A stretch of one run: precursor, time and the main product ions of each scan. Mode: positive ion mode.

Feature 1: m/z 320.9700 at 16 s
[
- (62.9821 : 5)
- (74.0966 : 3)
- (80.9480 : 100)
- (82.9450 : 7)
- (90.9766 : 4)
- (96.9218 : 13)
- (98.9190 : 12)
- (140.0681 : 72)
- (159.0278 : 9)
- (166.0837 : 3)
- (174.0385 : 4)
- (180.9488 : 7)
- (184.0944 : 19)
- (194.9643 : 5)
- (205.0683 : 96)
- (206.0713 : 4)
- (245.0181 : 4)
- (263.0139 : 37)
- (264.0157 : 4)
- (275.0296 : 4)
- (281.0240 : 9)
- (284.9957 : 32)
- (285.9977 : 3)
- (292.0423 : 11)
- (293.0390 : 20)
- (303.0061 : 54)
- (304.0077 : 6)
- (320.9727 : 7)
]

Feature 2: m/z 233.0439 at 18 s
[
- (72.0810 : 9)
- (80.9480 : 9)
- (86.0965 : 4)
- (100.0241 : 2)
- (118.0349 : 18)
- (118.0862 : 2)
- (129.0117 : 2)
- (130.9773 : 3)
- (136.0454 : 6)
- (158.1176 : 11)
- (164.9207 : 1)
- (176.0352 : 4)
- (181.9957 : 1)
- (187.0096 : 1)
- (192.0164 : 1)
- (192.0313 : 4)
- (198.0166 : 2)
- (201.0373 : 3)
- (208.9549 : 7)
- (209.9560 : 5)
- (210.0281 : 60)
- (210.9523 : 6)
- (211.0291 : 4)
- (213.0450 : 1)
- (218.9834 : 2)
- (228.0388 : 100)
- (229.0400 : 6)
- (233.0437 : 15)
]

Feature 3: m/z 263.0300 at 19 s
[
- (58.0655 : 2)
- (80.9480 : 100)
- (118.0862 : 10)
- (119.0191 : 3)
- (129.0032 : 6)
- (130.0499 : 2)
- (143.0191 : 3)
- (145.0347 : 2)
- (146.0923 : 3)
- (147.0138 : 9)
- (154.0533 : 2)
- (155.0190 : 8)
- (157.0347 : 3)
- (159.0138 : 3)
- (167.0191 : 2)
- (171.0137 : 4)
- (171.0503 : 2)
- (173.0294 : 6)
- (185.0295 : 5)
- (189.0244 : 4)
- (203.0402 : 2)
- (205.0685 : 52)
- (206.0723 : 2)
- (212.0437 : 4)
- (213.0444 : 3)
- (222.0275 : 2)
- (231.0348 : 3)
- (240.0387 : 8)
]

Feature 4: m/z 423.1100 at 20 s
[
- (72.0811 : 2)
- (101.0084 : 1)
- (119.0188 : 5)
- (143.0188 : 2)
- (145.0349 : 1)
- (154.0533 : 4)
- (157.0347 : 7)
- (161.0293 : 2)
- (175.0452 : 3)
- (205.0555 : 8)
- (223.0665 : 30)
- (224.0679 : 3)
- (225.0448 : 2)
- (241.0323 : 45)
- (241.0761 : 4)
- (242.0345 : 5)
- (243.0295 : 2)
- (259.0428 : 7)
- (260.0446 : 1)
- (265.0764 : 9)
- (266.0792 : 1)
- (277.0772 : 1)
- (279.0922 : 8)
- (280.0944 : 1)
- (291.0418 : 2)
- (325.0054 : 2)
- (387.1349 : 100)
- (388.1373 : 13)
]

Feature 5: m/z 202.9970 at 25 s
[
- (58.0656 : 1)
- (69.0702 : 2)
- (70.0654 : 1)
- (82.0138 : 8)
- (84.0447 : 1)
- (86.0965 : 100)
- (90.0549 : 1)
- (100.0243 : 44)
- (101.0250 : 2)
- (114.0551 : 1)
- (115.0389 : 1)
- (118.0349 : 15)
- (128.0708 : 1)
- (142.0865 : 2)
- (143.0340 : 7)
- (144.0654 : 1)
- (158.1178 : 2)
- (171.0269 : 1)
- (179.9810 : 37)
- (180.9824 : 3)
- (197.9917 : 37)
- (198.9927 : 3)
]

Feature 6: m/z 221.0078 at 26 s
[
- (72.0810 : 1)
- (74.0602 : 1)
- (82.0138 : 12)
- (84.0445 : 3)
- (90.0551 : 5)
- (100.0243 : 50)
- (101.0249 : 1)
- (118.0349 : 18)
- (129.0117 : 3)
- (143.0183 : 1)
- (157.0069 : 3)
- (157.0346 : 1)
- (157.0759 : 1)
- (158.0602 : 3)
- (158.0815 : 1)
- (161.9707 : 1)
- (171.0223 : 15)
- (175.0451 : 1)
- (175.0869 : 3)
- (179.9811 : 100)
- (180.9817 : 7)
- (189.0319 : 3)
- (197.9916 : 99)
- (198.9926 : 6)
- (202.1071 : 4)
- (202.9973 : 5)
- (216.0033 : 2)
- (221.0080 : 4)
]

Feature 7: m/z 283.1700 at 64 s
[
- (52.9389 : 3)
- (56.0811 : 3)
- (57.9931 : 3)
- (87.0440 : 4)
- (89.0598 : 100)
- (133.0859 : 54)
- (138.0219 : 4)
- (152.0319 : 24)
- (154.0838 : 15)
- (232.9296 : 5)
- (237.0060 : 4)
- (239.1490 : 17)
- (241.9738 : 3)
- (255.0175 : 6)
- (265.1154 : 8)
]

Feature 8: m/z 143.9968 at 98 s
[
- (56.9652 : 5)
- (70.0128 : 2)
- (79.0180 : 15)
- (84.9598 : 100)
- (85.0284 : 2)
- (85.0397 : 2)
- (88.0232 : 9)
- (97.0075 : 2)
- (99.0443 : 1)
- (100.1120 : 1)
- (102.9702 : 25)
- (116.9717 : 1)
- (120.0233 : 1)
- (120.9808 : 10)
- (121.9661 : 5)
- (122.0192 : 26)
- (125.9864 : 1)
- (143.9973 : 2)
]

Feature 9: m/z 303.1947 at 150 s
[
- (81.0700 : 13)
- (86.0965 : 18)
- (91.0543 : 13)
- (93.0698 : 29)
- (95.0493 : 17)
- (105.0699 : 14)
- (107.0856 : 39)
- (109.0649 : 17)
- (117.0698 : 15)
- (119.0856 : 10)
- (121.1012 : 65)
- (123.0806 : 11)
- (135.0804 : 87)
- (145.1013 : 10)
- (147.0804 : 18)
- (149.0963 : 36)
- (157.0765 : 15)
- (163.0754 : 62)
- (167.1068 : 100)
- (169.1015 : 14)
- (175.1125 : 10)
- (189.1279 : 11)
- (226.1435 : 15)
- (242.1653 : 16)
- (243.1699 : 11)
- (270.1602 : 11)
- (285.1842 : 31)
- (303.1934 : 62)
]

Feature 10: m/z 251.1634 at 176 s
[
- (67.0544 : 8)
- (81.0337 : 27)
- (81.0700 : 20)
- (83.0492 : 42)
- (93.0698 : 19)
- (95.0853 : 23)
- (105.0700 : 18)
- (107.0853 : 22)
- (109.0647 : 14)
- (109.1011 : 15)
- (119.0855 : 15)
- (121.0648 : 29)
- (121.1015 : 13)
- (131.0857 : 14)
- (133.1013 : 12)
- (135.0801 : 16)
- (139.0753 : 15)
- (145.1012 : 18)
- (147.1169 : 23)
- (149.0961 : 68)
- (173.1324 : 16)
- (175.1111 : 24)
- (187.1483 : 22)
- (191.1428 : 18)
- (205.1594 : 16)
- (215.1430 : 24)
- (233.1537 : 51)
- (251.1620 : 100)
]

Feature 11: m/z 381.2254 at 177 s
[
- (67.0546 : 12)
- (69.0702 : 7)
- (79.0545 : 8)
- (81.0701 : 7)
- (91.0544 : 7)
- (93.0700 : 15)
- (95.0491 : 13)
- (95.0855 : 7)
- (97.0647 : 11)
- (99.0805 : 6)
- (101.0599 : 8)
- (107.0857 : 7)
- (109.1013 : 8)
- (111.0805 : 6)
- (119.0855 : 13)
- (121.1011 : 7)
- (123.0805 : 6)
- (129.0545 : 13)
- (131.0857 : 6)
- (133.1006 : 6)
- (145.1008 : 12)
- (147.0802 : 7)
- (149.0967 : 8)
- (151.1118 : 7)
- (173.0961 : 7)
- (201.0910 : 5)
- (240.1591 : 12)
- (381.2243 : 100)
]

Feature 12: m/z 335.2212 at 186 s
[
- (67.0544 : 60)
- (69.0701 : 50)
- (79.0544 : 54)
- (81.0700 : 100)
- (91.0543 : 67)
- (93.0699 : 92)
- (95.0855 : 56)
- (105.0699 : 69)
- (107.0856 : 57)
- (117.0700 : 60)
- (119.0855 : 81)
- (121.1010 : 58)
- (126.0219 : 50)
- (128.1069 : 96)
- (129.0697 : 53)
- (131.0855 : 96)
- (133.1012 : 70)
- (135.0806 : 42)
- (143.0854 : 57)
- (145.1011 : 61)
- (147.1168 : 45)
- (157.1011 : 71)
- (171.1163 : 49)
- (183.1170 : 45)
- (201.1277 : 48)
- (299.2000 : 97)
- (317.2104 : 63)
- (335.2208 : 99)
]

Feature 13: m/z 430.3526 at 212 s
[
- (58.0656 : 88)
- (60.0448 : 9)
- (71.0858 : 5)
- (81.0700 : 4)
- (86.0965 : 2)
- (88.1122 : 2)
- (93.0699 : 3)
- (97.0647 : 2)
- (99.0804 : 2)
- (107.0859 : 4)
- (109.1012 : 2)
- (121.1011 : 2)
- (130.1227 : 100)
- (131.1258 : 2)
- (133.0648 : 3)
- (145.1012 : 2)
- (212.1640 : 2)
- (230.2115 : 71)
- (231.2139 : 5)
- (254.2119 : 9)
- (268.2266 : 7)
- (282.2423 : 2)
- (286.2372 : 62)
- (287.2397 : 5)
- (366.3367 : 4)
- (412.3419 : 44)
- (413.3438 : 4)
- (430.3587 : 60)
]

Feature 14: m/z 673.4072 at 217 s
[
- (61.9589 : 5)
- (77.9433 : 6)
- (149.0933 : 11)
- (177.0885 : 42)
- (191.1044 : 25)
- (192.1121 : 12)
- (233.1144 : 8)
- (248.1392 : 12)
- (259.1320 : 7)
- (261.1456 : 9)
- (273.1459 : 100)
- (274.1528 : 42)
- (287.1252 : 6)
- (287.1590 : 9)
- (295.8896 : 6)
- (302.1490 : 54)
- (313.1767 : 65)
- (330.1805 : 10)
- (331.1880 : 34)
- (349.9181 : 7)
- (353.2107 : 11)
- (382.2110 : 84)
- (383.2186 : 49)
- (629.0299 : 7)
- (673.4059 : 50)
]

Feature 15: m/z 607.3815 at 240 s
[
- (116.9194 : 2)
- (313.7495 : 2)
- (547.3626 : 22)
- (589.5145 : 2)
- (607.3822 : 100)
]

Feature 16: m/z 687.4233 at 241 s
[
- (133.0258 : 5)
- (149.0936 : 23)
- (177.0885 : 30)
- (191.1040 : 14)
- (192.1118 : 16)
- (248.1379 : 10)
- (259.1299 : 10)
- (261.1459 : 4)
- (273.1457 : 100)
- (274.1531 : 34)
- (287.1263 : 10)
- (287.1605 : 4)
- (302.1484 : 51)
- (313.1764 : 8)
- (330.1799 : 10)
- (339.1938 : 9)
- (349.1975 : 5)
- (353.2081 : 17)
- (359.2205 : 6)
- (360.2216 : 4)
- (381.2037 : 8)
- (382.2115 : 100)
- (383.2159 : 14)
- (396.2285 : 16)
- (397.2338 : 9)
- (421.2358 : 4)
- (501.3000 : 4)
- (687.4200 : 36)
]

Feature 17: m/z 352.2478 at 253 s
[
- (55.0547 : 13)
- (67.0546 : 18)
- (69.0702 : 11)
- (71.0858 : 11)
- (81.0700 : 23)
- (91.0542 : 15)
- (93.0700 : 20)
- (95.0493 : 15)
- (95.0856 : 11)
- (105.0699 : 23)
- (107.0491 : 13)
- (107.0855 : 19)
- (119.0854 : 17)
- (131.0854 : 31)
- (133.1012 : 18)
- (145.1015 : 12)
- (147.1168 : 14)
- (149.0959 : 12)
- (154.1229 : 12)
- (157.1012 : 14)
- (163.1121 : 12)
- (175.1118 : 47)
- (193.1220 : 12)
- (275.1995 : 14)
- (292.2267 : 25)
- (293.2086 : 20)
- (310.2360 : 14)
- (352.2509 : 100)
]

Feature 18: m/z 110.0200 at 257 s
[
- (72.9373 : 2)
- (77.9989 : 8)
- (86.0064 : 4)
- (87.0041 : 100)
- (88.0042 : 5)
- (90.9476 : 2)
- (93.0041 : 1)
- (96.0093 : 10)
- (97.0094 : 3)
]

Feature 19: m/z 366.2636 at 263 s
[
- (67.0545 : 49)
- (69.0701 : 59)
- (79.0544 : 57)
- (81.0700 : 73)
- (91.0542 : 97)
- (93.0699 : 66)
- (95.0855 : 45)
- (97.0647 : 28)
- (105.0699 : 59)
- (107.0855 : 43)
- (117.0698 : 89)
- (119.0856 : 67)
- (121.1012 : 36)
- (129.0698 : 62)
- (131.0855 : 100)
- (133.1011 : 43)
- (141.0698 : 46)
- (143.0855 : 55)
- (145.1011 : 59)
- (149.0963 : 28)
- (155.0855 : 33)
- (157.1013 : 54)
- (159.1169 : 36)
- (161.0963 : 28)
- (169.1012 : 46)
- (171.1167 : 34)
- (183.1168 : 45)
- (185.1326 : 25)
]

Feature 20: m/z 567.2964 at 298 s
[
- (107.0437 : 3)
- (158.1464 : 2)
- (265.7525 : 3)
- (421.2400 : 10)
- (422.2437 : 3)
- (479.2470 : 5)
- (487.3683 : 3)
- (567.2967 : 100)
]

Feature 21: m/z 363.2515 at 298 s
[
- (55.0547 : 8)
- (57.0704 : 9)
- (67.0546 : 8)
- (69.0703 : 6)
- (71.0493 : 13)
- (79.0543 : 13)
- (80.9479 : 3)
- (81.0700 : 17)
- (89.0597 : 12)
- (90.9768 : 4)
- (91.0542 : 4)
- (93.0698 : 11)
- (95.0855 : 8)
- (97.0647 : 6)
- (105.0699 : 10)
- (107.0854 : 7)
- (117.0697 : 4)
- (119.0855 : 7)
- (121.1011 : 4)
- (129.0697 : 8)
- (131.0857 : 11)
- (145.1013 : 4)
- (149.0231 : 8)
- (149.0961 : 4)
- (157.1014 : 4)
- (171.1170 : 9)
- (215.1438 : 4)
- (363.2505 : 100)
]

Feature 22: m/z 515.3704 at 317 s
[
- (59.0608 : 8)
- (187.2115 : 5)
- (191.0371 : 6)
- (479.8421 : 5)
- (515.3738 : 100)
]

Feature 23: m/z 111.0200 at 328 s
[
- (55.0547 : 3)
- (57.9353 : 1)
- (69.0337 : 1)
- (69.0451 : 3)
- (70.0290 : 1)
- (70.0654 : 18)
- (72.9374 : 4)
- (77.9989 : 7)
- (78.9986 : 2)
- (83.0493 : 3)
- (83.0604 : 2)
- (87.0041 : 100)
- (88.0043 : 86)
- (89.0020 : 18)
- (90.9477 : 3)
- (93.0448 : 1)
- (96.0093 : 13)
- (97.0096 : 49)
- (98.0072 : 10)
- (106.0149 : 3)
]

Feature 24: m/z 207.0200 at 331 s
[
- (69.0339 : 4)
- (73.0652 : 5)
- (80.9481 : 20)
- (81.0697 : 2)
- (83.0605 : 21)
- (84.0445 : 2)
- (84.8801 : 2)
- (89.0599 : 2)
- (95.0856 : 3)
- (99.0442 : 3)
- (107.0606 : 4)
- (109.1015 : 3)
- (115.9642 : 54)
- (124.0870 : 27)
- (125.0708 : 3)
- (129.0548 : 2)
- (133.9746 : 20)
- (147.0919 : 3)
- (148.0872 : 26)
- (149.0712 : 17)
- (165.0770 : 3)
- (165.1138 : 100)
- (165.9922 : 3)
- (166.0977 : 35)
- (180.9765 : 2)
- (184.0018 : 5)
- (190.0976 : 20)
]

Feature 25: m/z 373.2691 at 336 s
[
- (62.9822 : 74)
- (73.0288 : 1)
- (89.0596 : 1)
- (90.9766 : 1)
- (104.9923 : 4)
- (133.0857 : 1)
- (192.9413 : 1)
- (271.7982 : 1)
- (373.2694 : 100)
]

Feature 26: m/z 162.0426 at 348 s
[
- (59.0606 : 1)
- (60.0814 : 2)
- (90.9766 : 2)
- (94.0646 : 1)
- (98.0001 : 5)
- (102.0914 : 1)
- (103.0390 : 5)
- (116.0707 : 1)
- (121.0162 : 76)
- (121.0760 : 4)
- (122.0004 : 4)
- (122.0714 : 4)
- (122.0840 : 5)
- (123.0790 : 1)
- (135.0919 : 2)
- (139.0268 : 84)
- (145.0767 : 1)
- (147.0787 : 1)
- (162.0428 : 100)
]

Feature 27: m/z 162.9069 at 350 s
[
- (60.0811 : 3)
- (90.9768 : 2)
- (94.0650 : 2)
- (98.0000 : 6)
- (103.0388 : 3)
- (113.9637 : 1)
- (121.0161 : 94)
- (121.0758 : 6)
- (121.9999 : 6)
- (122.0196 : 2)
- (122.0713 : 15)
- (123.0113 : 2)
- (123.0788 : 6)
- (135.0915 : 3)
- (136.0866 : 2)
- (139.0267 : 100)
- (140.0301 : 2)
- (140.0814 : 3)
- (146.0711 : 2)
- (151.0152 : 1)
- (162.9067 : 2)
]

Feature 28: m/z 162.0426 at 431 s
[
- (60.0814 : 2)
- (90.9767 : 6)
- (94.0650 : 2)
- (98.0004 : 6)
- (103.0391 : 3)
- (110.1297 : 1)
- (121.0161 : 82)
- (121.0760 : 6)
- (122.0001 : 5)
- (122.0711 : 3)
- (122.0840 : 5)
- (134.0708 : 1)
- (135.0917 : 1)
- (136.0869 : 1)
- (139.0267 : 86)
- (140.0821 : 2)
- (146.0964 : 1)
- (162.0427 : 100)
]

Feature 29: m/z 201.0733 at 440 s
[
- (67.9537 : 6)
- (90.9763 : 6)
- (121.9169 : 6)
- (128.1431 : 24)
- (161.0939 : 7)
- (201.0732 : 100)
]

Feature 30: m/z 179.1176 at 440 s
[
- (57.9353 : 2)
- (59.0608 : 4)
- (97.0761 : 1)
- (98.0604 : 2)
- (98.9614 : 9)
- (116.9719 : 100)
- (117.9809 : 1)
- (121.0760 : 5)
- (122.0713 : 1)
- (123.0911 : 1)
- (124.0874 : 1)
- (125.9725 : 2)
- (134.0719 : 1)
- (135.0916 : 1)
- (136.0873 : 1)
- (138.1029 : 11)
- (138.8578 : 1)
- (139.0865 : 4)
- (139.0977 : 9)
- (139.1228 : 4)
- (139.9879 : 62)
- (140.0687 : 2)
- (140.0819 : 4)
- (140.9958 : 6)
- (148.9617 : 2)
- (163.0861 : 2)
- (163.1232 : 1)
- (164.0824 : 9)
]

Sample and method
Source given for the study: environmental samples
Mass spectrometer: Q Exactive
Preparation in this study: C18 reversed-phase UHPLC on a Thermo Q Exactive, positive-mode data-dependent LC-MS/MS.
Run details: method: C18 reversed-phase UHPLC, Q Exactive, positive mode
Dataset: EMP 500 Metabolomics
MassIVE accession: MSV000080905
